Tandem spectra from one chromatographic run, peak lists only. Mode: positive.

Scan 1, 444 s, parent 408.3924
"mass/charge","INTENSITY (%)"
"133.0860","18"
"151.0952","4"
"177.1123","13"
"195.1230","33"
"196.1257","4"
"197.2264","4"
"285.2756","4"
"391.3423","100"
"392.3448","22"
"393.3443","5"

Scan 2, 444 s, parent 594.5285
"mass/charge","INTENSITY (%)"
"102.0683","5"
"128.1093","5"
"145.1220","100"
"146.1249","8"
"213.9378","5"
"217.1810","33"
"263.1340","5"
"289.2365","22"
"290.2378","6"
"309.2827","10"
"325.2740","6"
"354.2901","5"
"359.2922","5"
"361.2928","10"
"382.2280","6"
"433.3470","5"
"447.1887","5"
"454.2713","5"
"459.2938","6"
"505.4073","6"
"577.4691","13"
"592.3870","6"

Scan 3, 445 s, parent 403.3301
"mass/charge","INTENSITY (%)"
"102.0644","9"
"112.9894","7"
"115.1180","6"
"159.1147","6"
"167.1523","7"
"171.1383","100"
"172.1408","23"
"173.1551","17"
"179.1774","5"
"191.0646","6"
"195.1451","6"
"237.9600","5"
"253.9817","6"
"255.9627","6"
"293.2425","6"
"337.1172","7"
"337.2377","6"
"364.3962","8"
"382.3970","9"
"385.3474","13"
"400.4185","8"
"401.4216","15"

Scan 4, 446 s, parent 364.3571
"mass/charge","INTENSITY (%)"
"89.0600","24"
"109.0638","19"
"125.1384","20"
"127.1503","21"
"133.0849","23"
"140.9831","20"
"151.0967","100"
"152.1003","22"
"155.1831","21"
"156.1779","21"
"165.0845","19"
"217.0373","19"
"232.0758","30"
"253.2564","20"
"255.9818","18"
"262.1642","23"
"327.2837","48"
"347.3163","57"

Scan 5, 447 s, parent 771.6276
"mass/charge","INTENSITY (%)"
"115.1107","42"
"117.0908","18"
"159.1359","6"
"173.1534","100"
"174.1576","15"
"175.1307","8"
"231.1954","50"
"232.1986","18"
"233.1741","13"
"234.1739","5"
"251.1820","5"
"252.1567","4"
"289.2358","17"
"291.2201","6"
"296.9137","4"
"347.2822","7"
"349.2612","6"
"672.5266","5"
"677.4686","5"
"678.4988","4"
"694.6583","5"
"708.4444","5"

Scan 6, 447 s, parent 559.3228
"mass/charge","INTENSITY (%)"
"124.0820","53"
"142.9363","71"
"144.9433","50"
"160.9559","61"
"175.1366","53"
"193.0427","55"
"221.1454","50"
"226.0625","53"
"249.9045","58"
"301.2838","55"
"331.2330","63"
"351.2840","53"
"391.2871","76"
"425.3433","58"
"435.3862","71"
"441.1132","63"
"456.3344","100"
"479.3246","82"
"479.3986","55"
"480.4022","79"
"518.9147","53"
"557.3755","82"

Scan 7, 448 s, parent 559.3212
"mass/charge","INTENSITY (%)"
"107.0158","13"
"142.9373","32"
"151.0330","19"
"166.1102","14"
"221.1428","14"
"227.1518","13"
"249.8855","14"
"283.1810","16"
"306.8375","13"
"309.2787","26"
"347.2581","19"
"367.2807","15"
"391.2909","15"
"411.3026","16"
"435.3736","20"
"439.3357","26"
"455.3339","19"
"456.3386","17"
"479.3508","16"
"479.3897","20"
"480.4207","100"
"556.4346","19"

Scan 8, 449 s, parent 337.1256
"mass/charge","INTENSITY (%)"
"121.0292","54"
"129.1239","54"
"149.0264","100"
"269.0623","54"
"294.2815","54"
"297.0472","51"
"319.3039","57"
"335.2625","57"

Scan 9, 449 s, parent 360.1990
"mass/charge","INTENSITY (%)"
"105.0331","40"
"138.9344","7"
"163.0394","6"
"163.0747","100"
"164.0799","15"
"166.0872","7"
"172.1134","6"
"197.1302","6"
"245.2402","7"
"257.1918","6"
"339.3070","6"
"357.2111","6"

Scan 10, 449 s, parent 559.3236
"mass/charge","INTENSITY (%)"
"117.0898","48"
"123.0476","34"
"131.0104","31"
"142.9416","59"
"144.0792","32"
"155.0975","34"
"177.1096","39"
"184.0157","30"
"199.1311","39"
"221.1385","32"
"239.1481","38"
"258.1332","41"
"287.1124","35"
"309.2786","100"
"310.2777","49"
"345.8571","34"
"380.7872","35"
"435.3635","38"
"479.3911","59"
"480.4267","62"
"481.4465","41"
"489.9863","32"

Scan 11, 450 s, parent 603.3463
"mass/charge","INTENSITY (%)"
"142.9397","63"
"150.0499","80"
"177.1154","90"
"200.1396","63"
"211.1494","70"
"232.1229","77"
"241.1600","73"
"266.7681","70"
"276.1558","73"
"287.1494","73"
"327.1984","80"
"327.2718","70"
"328.1824","67"
"349.2745","67"
"365.1494","63"
"475.8268","80"
"483.3613","100"
"523.3760","67"
"524.4392","67"
"593.8829","67"
"600.4709","70"

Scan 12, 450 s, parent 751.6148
"mass/charge","INTENSITY (%)"
"97.1027","47"
"115.1126","47"
"117.0910","45"
"133.0859","43"
"151.1038","43"
"173.1538","39"
"204.1790","39"
"231.2000","39"
"233.1711","49"
"337.0977","39"
"341.3022","45"
"359.2506","41"
"365.1377","100"
"366.1469","39"
"369.2640","45"
"556.7912","43"
"560.2754","39"
"738.4312","71"
"742.4291","43"
"748.3673","41"
"749.4532","49"
"749.5446","45"

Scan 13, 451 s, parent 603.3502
"mass/charge","INTENSITY (%)"
"123.1160","26"
"138.0103","29"
"142.9363","45"
"175.1339","26"
"221.0832","26"
"239.0884","34"
"259.1756","30"
"283.1108","38"
"285.1852","33"
"291.1996","27"
"295.2202","39"
"309.2766","49"
"320.7550","26"
"365.1430","26"
"392.2813","50"
"393.1494","27"
"439.3609","28"
"455.3268","38"
"483.3644","76"
"524.4521","100"
"525.4664","44"
"578.8816","32"

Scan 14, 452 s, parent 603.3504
"mass/charge","INTENSITY (%)"
"131.0050","28"
"142.9359","100"
"178.1356","28"
"221.0737","44"
"239.0893","42"
"243.1242","47"
"265.0971","35"
"287.1501","29"
"309.1185","40"
"323.2488","29"
"455.3269","28"
"479.3345","27"
"479.3870","27"
"483.3646","72"
"484.3693","40"
"499.3577","52"
"515.2571","36"
"523.4233","60"
"524.4491","79"
"525.4483","50"
"579.4990","33"
"589.3809","29"

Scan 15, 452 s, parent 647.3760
"mass/charge","INTENSITY (%)"
"133.0903","15"
"166.0898","25"
"168.1072","24"
"175.0945","16"
"195.0577","16"
"214.1560","15"
"239.0846","22"
"252.1662","16"
"256.1630","24"
"257.8203","17"
"283.1131","15"
"318.9417","18"
"336.8798","17"
"337.0982","21"
"390.2809","15"
"484.3651","15"
"527.3918","100"
"528.3976","41"
"534.5973","18"
"567.3729","18"
"568.3823","20"
"569.4825","16"

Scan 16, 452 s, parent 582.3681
"mass/charge","INTENSITY (%)"
"267.1561","3"
"295.1964","3"
"343.2628","3"
"454.3093","3"
"501.3766","100"
"502.3814","37"
"503.3859","12"
"579.3788","4"

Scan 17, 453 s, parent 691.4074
"mass/charge","INTENSITY (%)"
"202.1190","31"
"213.1621","37"
"233.0356","32"
"239.0889","67"
"308.2112","35"
"318.7039","36"
"334.2103","39"
"342.1954","33"
"365.1401","40"
"366.1456","31"
"504.9654","33"
"507.3674","50"
"541.3205","40"
"568.8516","37"
"571.4192","100"
"572.4209","49"
"587.3970","42"
"590.4246","31"
"591.2502","35"
"591.4314","54"
"618.7361","31"
"688.4590","31"

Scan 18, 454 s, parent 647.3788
"mass/charge","INTENSITY (%)"
"142.9410","32"
"145.1013","14"
"195.0592","20"
"221.0734","15"
"221.1402","49"
"239.0842","23"
"244.9258","14"
"265.1008","23"
"282.9134","15"
"283.1085","14"
"309.1306","21"
"337.1068","18"
"347.2646","17"
"404.9765","15"
"435.6598","16"
"455.3295","17"
"527.3896","100"
"528.3960","43"
"529.3997","30"
"543.3865","19"
"559.2897","18"
"567.4487","33"

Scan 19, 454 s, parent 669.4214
"mass/charge","INTENSITY (%)"
"133.0848","10"
"264.8426","5"
"283.2625","35"
"327.2070","9"
"459.2679","6"
"545.4006","26"
"546.4093","7"
"547.3224","5"
"549.3243","5"
"550.9750","5"
"567.4559","6"
"568.4413","7"
"569.4487","7"
"570.4695","5"
"584.4768","21"
"585.4790","12"
"586.4676","8"
"589.4283","100"
"590.4285","29"
"591.4335","8"
"653.4841","10"
"667.4775","6"

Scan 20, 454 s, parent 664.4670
"mass/charge","INTENSITY (%)"
"128.1183","6"
"155.1037","5"
"177.1101","6"
"187.1520","8"
"209.8686","5"
"221.1393","6"
"226.1043","6"
"273.0063","7"
"279.1605","6"
"285.2826","5"
"299.2923","6"
"373.3362","7"
"477.3111","6"
"500.6675","7"
"508.2318","6"
"567.4489","16"
"568.4744","18"
"584.4717","100"
"585.4777","29"
"589.4244","36"
"614.4014","6"
"616.9321","6"

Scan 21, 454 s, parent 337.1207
"mass/charge","INTENSITY (%)"
"115.0763","95"
"119.0861","86"
"125.0909","91"
"135.1154","86"
"151.0965","100"
"203.1717","95"
"256.1215","100"
"335.2545","82"

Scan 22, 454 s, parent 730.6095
"mass/charge","INTENSITY (%)"
"115.1083","7"
"130.9421","7"
"133.0851","8"
"175.1299","9"
"189.0444","8"
"204.1534","8"
"239.0820","9"
"287.1527","7"
"343.3410","7"
"353.2241","8"
"434.0760","7"
"535.1580","8"
"615.4426","16"
"628.5081","7"
"631.5327","8"
"633.4540","100"
"634.4584","54"
"635.4667","17"
"649.4224","10"
"649.4629","7"
"713.5402","16"
"714.3991","7"

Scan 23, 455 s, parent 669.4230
"mass/charge","INTENSITY (%)"
"133.0848","8"
"155.1014","6"
"217.0783","4"
"221.1323","4"
"270.0188","4"
"283.2643","18"
"309.1929","6"
"366.1495","5"
"395.2686","4"
"409.7801","4"
"468.3583","4"
"584.4774","5"
"585.4720","9"
"586.4755","11"
"589.4263","100"
"590.3178","5"
"590.4308","41"
"591.4315","12"
"653.4843","6"
"654.4722","4"
"665.8031","4"
"667.4771","11"

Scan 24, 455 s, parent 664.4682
"mass/charge","INTENSITY (%)"
"111.1193","7"
"177.1112","11"
"210.0964","6"
"222.1459","8"
"240.0469","6"
"240.1147","7"
"247.0620","7"
"265.1730","7"
"284.1892","6"
"289.2016","7"
"298.1639","7"
"328.0854","6"
"371.2253","15"
"567.4437","46"
"568.4728","23"
"584.4727","100"
"585.4789","39"
"586.4765","13"
"587.5050","8"
"589.4285","28"
"660.4638","13"
"661.4816","10"

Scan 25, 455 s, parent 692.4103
"mass/charge","INTENSITY (%)"
"142.9421","12"
"188.1053","8"
"239.0841","14"
"243.8103","8"
"265.0988","17"
"283.1055","9"
"294.8174","8"
"341.2106","9"
"347.2493","9"
"415.2556","9"
"527.3898","14"
"571.4178","100"
"572.4221","34"
"587.4058","12"
"611.4265","11"
"611.4668","13"
"612.4805","16"
"672.4586","7"
"680.9769","8"
"689.4840","11"
"689.9870","12"
"690.4765","13"

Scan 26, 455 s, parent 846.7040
"mass/charge","INTENSITY (%)"
"115.1126","24"
"133.1009","31"
"172.1448","26"
"173.1544","84"
"175.1329","24"
"230.1523","24"
"231.1937","100"
"249.2073","24"
"255.0950","25"
"289.2356","44"
"290.2405","24"
"311.1923","29"
"349.2487","24"
"405.2489","35"
"431.9582","30"
"454.9326","30"
"609.3315","36"
"721.5103","30"
"779.4216","25"
"825.4426","28"
"830.6215","46"
"843.5981","37"

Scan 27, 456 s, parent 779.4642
"mass/charge","INTENSITY (%)"
"168.1124","11"
"175.1298","16"
"204.1138","15"
"217.1808","15"
"253.1934","11"
"265.0985","13"
"309.1311","19"
"309.2838","12"
"312.2032","12"
"320.0577","14"
"321.1969","12"
"327.1406","16"
"337.0880","13"
"659.4700","100"
"660.4742","41"
"661.4703","24"
"678.4807","25"
"679.4870","28"
"691.3603","13"
"691.3747","20"
"699.5325","20"
"704.0117","12"

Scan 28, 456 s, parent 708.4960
"mass/charge","INTENSITY (%)"
"111.1143","6"
"113.0909","5"
"119.0862","5"
"133.0872","10"
"134.0891","5"
"141.1153","5"
"173.1545","5"
"191.1855","5"
"231.0157","6"
"293.2186","5"
"307.1512","5"
"337.1007","12"
"365.1343","16"
"366.1390","6"
"367.1431","5"
"421.2571","6"
"611.4742","14"
"612.5043","12"
"628.5012","100"
"629.5061","24"
"630.5025","15"
"633.4555","12"

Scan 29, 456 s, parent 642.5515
"mass/charge","INTENSITY (%)"
"101.0565","27"
"133.0856","96"
"182.0898","26"
"195.1256","26"
"219.1229","25"
"230.1552","25"
"283.1744","27"
"295.6953","28"
"299.2976","26"
"309.1899","26"
"337.1066","26"
"360.2160","27"
"371.2228","33"
"390.2103","26"
"415.2532","78"
"480.5441","27"
"524.8262","45"
"625.4869","100"
"626.4886","78"
"627.4954","30"
"636.9521","31"
"637.4476","35"

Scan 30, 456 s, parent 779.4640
"mass/charge","INTENSITY (%)"
"133.0826","9"
"142.9373","9"
"151.0330","9"
"215.0909","9"
"243.1153","9"
"265.1081","10"
"297.1604","11"
"326.8548","9"
"336.3108","9"
"376.2077","10"
"395.3153","9"
"473.0728","11"
"479.3351","10"
"497.8292","9"
"523.9266","9"
"659.4711","100"
"660.4747","43"
"661.4674","19"
"677.4883","19"
"678.4891","26"
"679.4919","24"
"699.5347","11"

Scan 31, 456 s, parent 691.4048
"mass/charge","INTENSITY (%)"
"133.0848","24"
"177.1128","14"
"179.0549","13"
"195.0645","14"
"239.0873","13"
"265.1049","22"
"310.1339","22"
"318.9453","17"
"330.2928","15"
"335.9499","19"
"347.2555","20"
"365.1457","14"
"395.2811","14"
"445.6931","17"
"512.3820","14"
"571.4189","100"
"572.4201","59"
"573.4245","19"
"587.4113","14"
"591.4410","22"
"611.4668","37"
"612.4738","20"

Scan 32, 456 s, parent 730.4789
"mass/charge","INTENSITY (%)"
"117.0942","4"
"221.1306","3"
"615.4425","11"
"633.4555","100"
"634.4561","34"
"635.4569","11"
"649.4249","3"
"727.5477","4"

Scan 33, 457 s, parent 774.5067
"mass/charge","INTENSITY (%)"
"659.4713","7"
"677.4819","100"
"678.4864","40"
"679.4889","10"

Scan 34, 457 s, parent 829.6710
"mass/charge","INTENSITY (%)"
"115.1118","21"
"116.1139","6"
"117.0901","9"
"173.1532","100"
"174.1592","15"
"175.1326","23"
"231.1960","65"
"232.1958","10"
"233.1756","13"
"249.2043","7"
"289.2369","19"
"291.2143","11"
"309.2771","36"
"310.2820","10"
"339.2854","8"
"347.2799","14"
"367.2644","8"
"419.2444","8"
"441.2243","10"
"485.2556","8"
"735.5280","7"
"811.5747","11"

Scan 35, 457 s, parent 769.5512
"mass/charge","INTENSITY (%)"
"89.0618","6"
"117.0898","5"
"133.0879","9"
"182.9842","5"
"187.0242","5"
"212.1386","5"
"257.0993","6"
"283.1844","6"
"309.2778","8"
"331.2147","6"
"377.2224","5"
"398.2749","6"
"441.2253","17"
"442.2362","7"
"485.2492","6"
"489.1944","5"
"672.5281","100"
"673.5266","40"
"674.5299","12"
"677.4823","53"
"753.5430","5"
"763.9426","6"

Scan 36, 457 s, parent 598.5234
"mass/charge","INTENSITY (%)"
"123.0763","8"
"133.0894","20"
"139.1477","8"
"141.1129","10"
"150.0596","8"
"177.1127","16"
"221.1364","29"
"261.2120","9"
"283.1609","8"
"291.2267","10"
"299.2975","16"
"327.2017","9"
"343.3219","10"
"371.2232","10"
"424.3473","8"
"449.3801","8"
"463.2665","10"
"471.2624","8"
"581.4604","100"
"581.5620","13"
"582.4690","23"
"583.4693","12"

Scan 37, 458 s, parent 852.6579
"mass/charge","INTENSITY (%)"
"115.1083","17"
"127.0717","13"
"173.1500","18"
"174.1557","23"
"290.2414","18"
"337.1059","13"
"355.2522","14"
"441.2243","100"
"442.2237","23"
"443.3091","14"
"485.2445","29"
"621.4039","22"
"622.4008","14"
"679.4587","13"
"744.2068","16"
"757.5179","17"
"760.5800","56"
"831.6211","13"
"848.6575","91"
"849.5690","20"
"849.6506","64"
"850.6585","23"

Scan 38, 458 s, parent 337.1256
"mass/charge","INTENSITY (%)"
"141.0231","57"
"241.3051","57"
"257.2457","51"
"285.7308","57"
"285.8470","51"
"290.8910","51"
"317.2325","57"
"331.2167","100"

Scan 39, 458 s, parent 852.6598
"mass/charge","INTENSITY (%)"
"115.1100","16"
"173.1541","15"
"231.1940","14"
"289.2416","18"
"331.2135","10"
"339.2887","22"
"389.2582","10"
"419.2458","17"
"420.2414","11"
"441.2251","84"
"442.2288","15"
"485.2493","15"
"757.5262","17"
"758.5270","17"
"760.5728","16"
"848.6530","100"
"849.6555","36"
"850.6598","17"

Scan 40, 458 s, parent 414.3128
"mass/charge","INTENSITY (%)"
"107.0700","100"
"107.9908","9"
"108.0728","14"
"115.0755","10"
"115.1147","7"
"117.0922","25"
"124.9960","7"
"125.1339","10"
"141.1670","9"
"153.1735","8"
"159.1359","7"
"165.1354","7"
"169.0143","7"
"175.1310","19"
"187.0267","58"
"188.0234","8"
"189.0253","8"
"211.2331","7"
"309.2277","8"
"317.3047","78"
"318.3070","41"
"373.3248","7"

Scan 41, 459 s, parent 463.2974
"mass/charge","INTENSITY (%)"
"105.0647","5"
"113.1331","5"
"145.1205","5"
"149.0264","7"
"151.0928","5"
"173.0772","5"
"239.1481","5"
"246.1908","6"
"249.1883","6"
"339.2868","64"
"340.2899","18"
"341.3059","5"
"383.3134","100"
"384.3159","24"
"385.3202","4"
"419.2420","14"
"421.3569","4"
"428.3581","6"
"437.2388","3"
"443.3228","5"
"450.3978","5"
"461.3524","4"

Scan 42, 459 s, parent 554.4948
"mass/charge","INTENSITY (%)"
"133.0864","14"
"139.1501","5"
"141.1144","6"
"177.1111","16"
"221.1395","6"
"255.2695","5"
"265.1654","10"
"299.2937","14"
"309.1967","5"
"327.2012","18"
"328.2064","7"
"331.2220","4"
"343.3204","14"
"371.9968","4"
"427.3376","15"
"428.3387","8"
"449.3766","8"
"472.3655","5"
"493.4104","11"
"537.4352","100"
"538.4414","47"
"539.4337","14"

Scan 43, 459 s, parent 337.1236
"mass/charge","INTENSITY (%)"
"107.0651","94"
"139.1102","62"
"168.0608","62"
"182.0871","59"
"221.2280","56"
"257.2478","100"
"270.2310","56"
"294.2270","59"
"295.1949","65"
"305.1438","68"
"310.2354","68"
"313.2066","44"
"317.2998","79"

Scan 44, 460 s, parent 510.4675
"mass/charge","INTENSITY (%)"
"101.0585","6"
"111.1172","6"
"133.0848","37"
"134.0914","7"
"139.0775","7"
"169.1228","6"
"177.1107","38"
"208.1499","7"
"221.1454","7"
"265.1675","9"
"283.1736","37"
"284.1750","17"
"299.2953","8"
"383.3039","10"
"437.2343","6"
"441.2265","12"
"442.2481","6"
"467.7991","7"
"468.8102","6"
"493.4098","100"
"494.4178","43"
"495.4074","12"

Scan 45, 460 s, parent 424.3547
"mass/charge","INTENSITY (%)"
"115.1096","27"
"173.1546","39"
"174.1546","19"
"185.1314","14"
"193.1478","16"
"195.1210","23"
"214.1558","38"
"215.1270","15"
"215.1551","11"
"231.1968","23"
"233.1761","14"
"243.1774","21"
"269.7220","22"
"271.1536","11"
"289.2343","13"
"291.2214","10"
"292.2236","10"
"405.3557","100"
"406.3603","16"
"408.3727","10"
"422.3588","16"
"422.3830","13"

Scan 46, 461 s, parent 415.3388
"mass/charge","INTENSITY (%)"
"107.0684","37"
"115.1104","20"
"117.0901","69"
"137.1079","11"
"173.1537","65"
"175.1322","41"
"231.1931","11"
"233.1738","41"
"291.2175","35"
"317.3054","100"
"318.3075","19"
"334.3296","68"
"335.3334","20"
"339.2872","45"
"349.2558","16"
"378.4230","14"
"396.4171","24"
"397.2603","79"
"398.2602","14"
"399.2683","27"
"407.2900","16"
"413.3724","13"

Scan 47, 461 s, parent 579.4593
"mass/charge","INTENSITY (%)"
"127.0718","24"
"133.0880","49"
"141.1130","30"
"221.1499","19"
"233.2026","25"
"287.1462","25"
"309.2873","24"
"324.3687","24"
"363.7946","32"
"385.1176","27"
"441.2191","39"
"530.3721","25"
"570.3085","25"
"570.9111","100"
"571.4104","38"
"571.4866","30"
"571.9089","23"
"572.4163","27"
"573.3863","23"
"574.3990","29"
"576.7361","27"
"577.3522","25"

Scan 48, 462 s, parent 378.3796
"mass/charge","INTENSITY (%)"
"113.1289","3"
"127.1458","5"
"133.0840","14"
"149.1284","3"
"151.0962","100"
"152.1006","9"
"153.1008","4"
"165.1135","4"
"211.2423","4"
"253.1585","4"
"263.2469","6"
"341.3134","3"
"361.1260","4"
"361.3320","13"
"362.2112","3"
"362.3379","4"

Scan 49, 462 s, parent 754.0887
"mass/charge","INTENSITY (%)"
"115.1127","10"
"117.0911","8"
"133.0849","5"
"173.1515","26"
"175.1279","5"
"231.1985","12"
"232.1926","5"
"233.1744","6"
"365.1362","8"
"371.2190","5"
"485.3502","5"
"723.4565","5"
"743.0610","6"
"743.5499","7"
"748.2479","5"
"750.9968","5"
"751.3541","5"
"751.5722","100"
"751.9895","8"
"752.0748","85"
"752.4850","11"
"752.5797","52"

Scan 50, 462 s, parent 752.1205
"mass/charge","INTENSITY (%)"
"100.0855","37"
"115.1106","82"
"117.0886","63"
"133.0917","34"
"145.1229","32"
"173.1528","100"
"176.1378","35"
"203.1662","38"
"204.1535","44"
"231.2005","50"
"232.2139","41"
"233.1723","62"
"356.7905","34"
"371.2435","57"
"414.4285","53"
"441.2282","47"
"555.3146","35"
"726.9848","35"
"743.0529","82"
"743.5515","76"
"744.0554","60"
"749.5033","62"

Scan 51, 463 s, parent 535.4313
"mass/charge","INTENSITY (%)"
"109.0658","14"
"133.0862","21"
"193.1627","11"
"221.1363","11"
"265.1761","12"
"274.2924","11"
"331.1761","11"
"364.8001","11"
"373.2327","11"
"375.1942","11"
"383.7415","11"
"406.2420","24"
"414.7726","26"
"471.1850","14"
"526.8203","12"
"526.8871","100"
"527.3907","44"
"527.7471","11"
"527.8932","20"
"528.3770","11"
"529.3506","36"
"529.8621","23"

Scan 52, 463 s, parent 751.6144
"mass/charge","INTENSITY (%)"
"115.1113","91"
"117.0913","100"
"147.0863","22"
"173.1532","29"
"189.0445","24"
"228.1388","22"
"231.1940","33"
"233.1728","25"
"298.7506","22"
"325.7630","28"
"336.7740","25"
"349.2608","30"
"365.1345","28"
"372.2501","24"
"381.2194","24"
"518.8557","23"
"586.4066","22"
"740.6210","30"
"743.0531","28"
"743.5602","52"
"744.5544","29"
"748.5579","25"

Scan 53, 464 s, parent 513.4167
"mass/charge","INTENSITY (%)"
"95.0875","8"
"102.0703","12"
"133.0877","11"
"177.0855","21"
"177.1075","12"
"221.1374","9"
"302.2058","9"
"306.1518","9"
"363.7868","8"
"384.2335","10"
"392.7473","8"
"455.3123","10"
"481.3544","9"
"496.8624","11"
"504.8712","100"
"505.3768","57"
"505.8763","35"
"507.3524","41"
"507.8557","22"
"507.9226","9"
"510.2553","9"
"510.4263","13"

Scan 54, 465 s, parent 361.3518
"mass/charge","INTENSITY (%)"
"105.0335","32"
"106.0370","6"
"107.0692","6"
"123.1204","6"
"133.0894","11"
"141.1648","6"
"151.0969","17"
"155.1755","6"
"163.0755","100"
"164.0785","20"
"167.0083","7"
"247.2306","6"
"280.8672","7"
"321.2089","7"
"339.2228","6"
"359.2988","4"

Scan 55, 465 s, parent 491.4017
"mass/charge","INTENSITY (%)"
"133.1006","10"
"177.1194","14"
"181.1600","10"
"188.0997","11"
"221.1375","10"
"225.2560","13"
"233.1789","12"
"265.1582","11"
"305.1507","16"
"313.3159","14"
"320.1891","12"
"351.1944","10"
"362.2225","13"
"370.7371","13"
"474.8601","13"
"482.8594","100"
"483.2804","13"
"483.3625","51"
"483.8616","26"
"484.3699","13"
"485.3363","86"
"485.8412","47"

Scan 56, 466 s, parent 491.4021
"mass/charge","INTENSITY (%)"
"133.0845","12"
"157.1219","9"
"231.1909","6"
"232.1283","6"
"243.1509","6"
"252.1693","6"
"311.2597","6"
"313.3188","7"
"322.7307","6"
"344.2543","6"
"370.7371","17"
"373.7075","7"
"439.3587","6"
"457.3542","7"
"474.3509","11"
"482.8605","100"
"483.3620","41"
"483.8648","20"
"484.8552","6"
"485.3418","20"
"485.8372","24"
"489.3570","12"

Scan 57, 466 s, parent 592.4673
"mass/charge","INTENSITY (%)"
"133.0855","48"
"135.1016","28"
"161.1385","32"
"230.1492","37"
"295.2237","35"
"295.6953","32"
"386.2068","31"
"394.2185","38"
"432.3589","30"
"495.4144","37"
"510.4330","35"
"515.3861","55"
"516.3859","41"
"569.3021","32"
"575.4636","30"
"583.9179","100"
"584.4233","80"
"584.9294","30"
"586.8947","34"
"589.0671","35"
"589.3325","28"
"590.4037","28"

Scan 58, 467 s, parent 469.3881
"mass/charge","INTENSITY (%)"
"102.0663","5"
"133.0882","13"
"141.1129","6"
"177.1128","7"
"232.1263","6"
"296.1952","5"
"340.2033","5"
"348.7252","8"
"351.2008","19"
"351.7043","6"
"371.2396","5"
"431.3095","6"
"441.3067","6"
"460.8480","100"
"460.9107","7"
"461.3463","35"
"461.8527","9"
"463.3252","58"
"463.8310","20"
"464.3237","10"
"464.8313","7"
"466.3211","6"

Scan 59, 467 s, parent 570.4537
"mass/charge","INTENSITY (%)"
"95.0817","24"
"98.1025","25"
"102.0643","51"
"133.0874","21"
"178.1143","22"
"199.1228","27"
"265.1664","23"
"269.1047","21"
"309.2802","25"
"397.3709","24"
"429.3381","22"
"439.2444","22"
"487.3214","22"
"502.9569","22"
"555.4223","23"
"561.9064","76"
"562.4093","56"
"562.9078","36"
"564.3864","49"
"565.3973","25"
"565.8935","30"
"568.4458","100"

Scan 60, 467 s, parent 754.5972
"mass/charge","INTENSITY (%)"
"115.1107","7"
"117.0920","10"
"147.1031","3"
"173.1539","19"
"175.1352","5"
"231.1938","8"
"233.1734","6"
"259.2013","3"
"269.7149","4"
"311.2933","6"
"337.0993","5"
"365.1383","5"
"540.4280","4"
"677.4760","4"
"743.0563","6"
"746.0446","5"
"751.5724","100"
"752.0740","99"
"752.4739","3"
"752.5782","59"
"752.9986","6"
"753.0744","25"

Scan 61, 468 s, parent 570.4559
"mass/charge","INTENSITY (%)"
"133.0857","33"
"204.1534","22"
"252.2765","20"
"313.2938","22"
"340.2084","22"
"437.7703","20"
"485.2509","23"
"493.4190","20"
"514.3410","22"
"520.1876","20"
"528.3908","20"
"532.7092","23"
"551.4557","31"
"553.9189","20"
"561.9086","100"
"562.4131","70"
"562.9129","26"
"564.3984","35"
"564.8920","28"
"565.3934","36"
"566.8803","23"
"568.4437","72"

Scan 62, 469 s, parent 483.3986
"mass/charge","INTENSITY (%)"
"107.0857","28"
"110.9843","28"
"161.0828","26"
"171.1002","57"
"195.1223","100"
"205.1147","21"
"227.1174","27"
"232.1258","24"
"239.2388","36"
"241.1322","21"
"267.1430","21"
"340.1534","22"
"381.3207","26"
"383.3177","89"
"383.3597","21"
"384.3167","57"
"386.2301","22"
"403.2995","22"
"435.3641","62"
"436.3684","30"
"463.2742","36"
"481.3658","69"

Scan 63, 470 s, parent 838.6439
"mass/charge","INTENSITY (%)"
"123.1160","26"
"128.1430","27"
"133.0859","24"
"151.0989","31"
"204.0086","24"
"206.9353","30"
"214.1529","28"
"233.1842","27"
"272.2512","30"
"332.9573","23"
"337.1095","26"
"361.2013","28"
"383.3145","78"
"468.3148","24"
"485.2520","38"
"523.3627","27"
"575.4520","23"
"600.3538","27"
"769.5192","23"
"834.6426","100"
"835.6535","69"
"836.6378","52"

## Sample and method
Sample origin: Homo sapiens
Instrument: maXis
Sample: material: skin swab
Study: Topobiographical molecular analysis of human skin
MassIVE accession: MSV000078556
